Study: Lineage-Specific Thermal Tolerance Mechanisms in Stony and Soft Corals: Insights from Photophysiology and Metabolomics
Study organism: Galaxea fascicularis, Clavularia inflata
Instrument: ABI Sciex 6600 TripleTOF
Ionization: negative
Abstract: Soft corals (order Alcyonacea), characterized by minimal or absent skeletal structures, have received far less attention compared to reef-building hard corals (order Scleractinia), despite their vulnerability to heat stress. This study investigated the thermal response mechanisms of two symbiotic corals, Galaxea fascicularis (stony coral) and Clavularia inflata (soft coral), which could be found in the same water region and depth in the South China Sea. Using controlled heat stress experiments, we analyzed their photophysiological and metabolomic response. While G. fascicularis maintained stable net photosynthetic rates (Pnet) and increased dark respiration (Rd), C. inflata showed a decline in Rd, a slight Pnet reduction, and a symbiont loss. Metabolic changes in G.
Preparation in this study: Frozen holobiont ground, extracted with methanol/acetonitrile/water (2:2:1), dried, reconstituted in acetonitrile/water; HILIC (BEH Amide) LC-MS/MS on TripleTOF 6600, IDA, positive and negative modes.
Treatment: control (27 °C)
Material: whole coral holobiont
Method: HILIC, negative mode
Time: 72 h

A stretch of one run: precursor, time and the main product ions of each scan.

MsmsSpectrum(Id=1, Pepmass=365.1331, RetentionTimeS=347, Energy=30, peaks={156.0820: 5, 245.0872: 100})

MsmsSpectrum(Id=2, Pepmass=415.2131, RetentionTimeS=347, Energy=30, peaks={59.0142: 38, 61.9878: 77, 415.2082: 100})

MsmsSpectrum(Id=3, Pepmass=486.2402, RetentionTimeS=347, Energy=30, peaks={127.0508: 100, 486.2421: 33})

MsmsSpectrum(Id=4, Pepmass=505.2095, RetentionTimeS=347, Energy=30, peaks={302.1102: 17, 441.2053: 27, 441.2227: 13, 475.2456: 14, 490.1815: 42, 505.2116: 100})

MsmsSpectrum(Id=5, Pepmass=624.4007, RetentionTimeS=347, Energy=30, peaks={624.2757: 6, 624.3616: 65, 624.3969: 100, 624.4182: 68, 624.4581: 19})

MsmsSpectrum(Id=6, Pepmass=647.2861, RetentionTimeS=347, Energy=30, peaks={539.2938: 48, 587.2039: 100})

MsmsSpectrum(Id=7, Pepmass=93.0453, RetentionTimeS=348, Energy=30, peaks={66.0365: 100})

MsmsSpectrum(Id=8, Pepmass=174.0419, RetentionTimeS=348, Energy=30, peaks={87.0090: 16, 137.9366: 100})

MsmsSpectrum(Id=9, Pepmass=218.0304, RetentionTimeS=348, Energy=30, peaks={41.9989: 100, 59.0126: 8, 71.0152: 36})

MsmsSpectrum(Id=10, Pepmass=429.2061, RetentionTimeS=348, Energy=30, peaks={127.0554: 24, 215.1164: 24, 429.2014: 100, 429.2124: 33})

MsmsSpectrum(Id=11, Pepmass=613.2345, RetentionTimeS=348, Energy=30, peaks={478.2468: 30, 586.2162: 53, 586.2378: 100})

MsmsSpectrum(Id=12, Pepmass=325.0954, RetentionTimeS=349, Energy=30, peaks={59.0180: 19, 60.9925: 15, 113.1054: 7, 149.0719: 53, 176.0130: 41, 317.0567: 100})

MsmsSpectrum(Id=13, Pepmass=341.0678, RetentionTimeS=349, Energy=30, peaks={59.0159: 40, 61.9917: 30, 149.0787: 94, 240.9091: 100, 249.9853: 41, 281.1071: 65})

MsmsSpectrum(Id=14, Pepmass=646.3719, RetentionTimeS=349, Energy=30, peaks={572.3253: 16, 572.3471: 25, 602.3414: 67, 602.3622: 17, 616.3701: 59, 646.3661: 100})

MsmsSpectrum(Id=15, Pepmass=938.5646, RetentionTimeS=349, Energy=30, peaks={938.5313: 13, 938.5746: 100})

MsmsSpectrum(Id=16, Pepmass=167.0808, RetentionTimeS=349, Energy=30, peaks={120.9420: 100})

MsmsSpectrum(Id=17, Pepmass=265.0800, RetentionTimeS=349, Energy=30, peaks={59.0142: 7, 79.9579: 21, 96.9596: 100, 147.0518: 8, 163.0544: 16})

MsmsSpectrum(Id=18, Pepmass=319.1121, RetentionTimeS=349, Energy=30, peaks={72.9918: 9, 80.9643: 6, 82.9598: 28, 82.9674: 8, 96.9795: 10, 124.9750: 13, 125.0213: 13, 136.9646: 8, 138.9921: 7, 148.9939: 5, 150.9849: 14, 150.9978: 5, 154.9858: 18, 166.9858: 47, 225.0080: 25, 227.0094: 100, 248.1130: 24, 317.0528: 28})

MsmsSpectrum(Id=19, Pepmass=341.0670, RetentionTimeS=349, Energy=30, peaks={59.0175: 94, 149.0736: 100})

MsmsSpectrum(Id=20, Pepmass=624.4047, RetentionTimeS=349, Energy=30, peaks={624.4047: 100})

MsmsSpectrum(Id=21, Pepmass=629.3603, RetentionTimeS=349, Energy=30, peaks={284.1305: 5, 585.3080: 6, 585.3286: 11, 629.3669: 100})

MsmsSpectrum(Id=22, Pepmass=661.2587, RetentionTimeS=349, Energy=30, peaks={586.2488: 31, 616.3978: 20, 643.3173: 12, 661.2568: 100})

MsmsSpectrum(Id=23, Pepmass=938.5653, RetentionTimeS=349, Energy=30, peaks={938.5312: 10, 938.5700: 100, 938.6289: 5})

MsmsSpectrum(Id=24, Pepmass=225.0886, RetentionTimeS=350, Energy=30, peaks={59.0153: 100})

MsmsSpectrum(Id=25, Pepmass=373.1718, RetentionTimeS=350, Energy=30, peaks={130.0901: 48, 267.0999: 20, 338.1356: 100})

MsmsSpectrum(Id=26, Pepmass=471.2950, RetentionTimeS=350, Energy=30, peaks={145.0975: 29, 258.1808: 28, 454.2685: 28, 454.2801: 65, 471.2920: 100})

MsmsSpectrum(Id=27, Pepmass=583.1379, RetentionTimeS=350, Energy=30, peaks={317.0533: 100})

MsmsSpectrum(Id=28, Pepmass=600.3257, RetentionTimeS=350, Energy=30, peaks={258.1769: 100, 317.0558: 83, 556.2944: 44, 556.3151: 44, 556.3270: 59, 556.3375: 88})

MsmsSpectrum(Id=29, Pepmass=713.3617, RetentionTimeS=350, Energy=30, peaks={713.3260: 100, 713.3607: 50, 713.3834: 95, 713.4193: 90})

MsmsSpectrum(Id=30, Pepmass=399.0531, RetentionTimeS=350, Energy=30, peaks={59.0145: 3, 61.9912: 3, 220.9487: 10, 246.9756: 3, 246.9867: 3, 317.0552: 100, 317.0945: 3, 339.0214: 3})
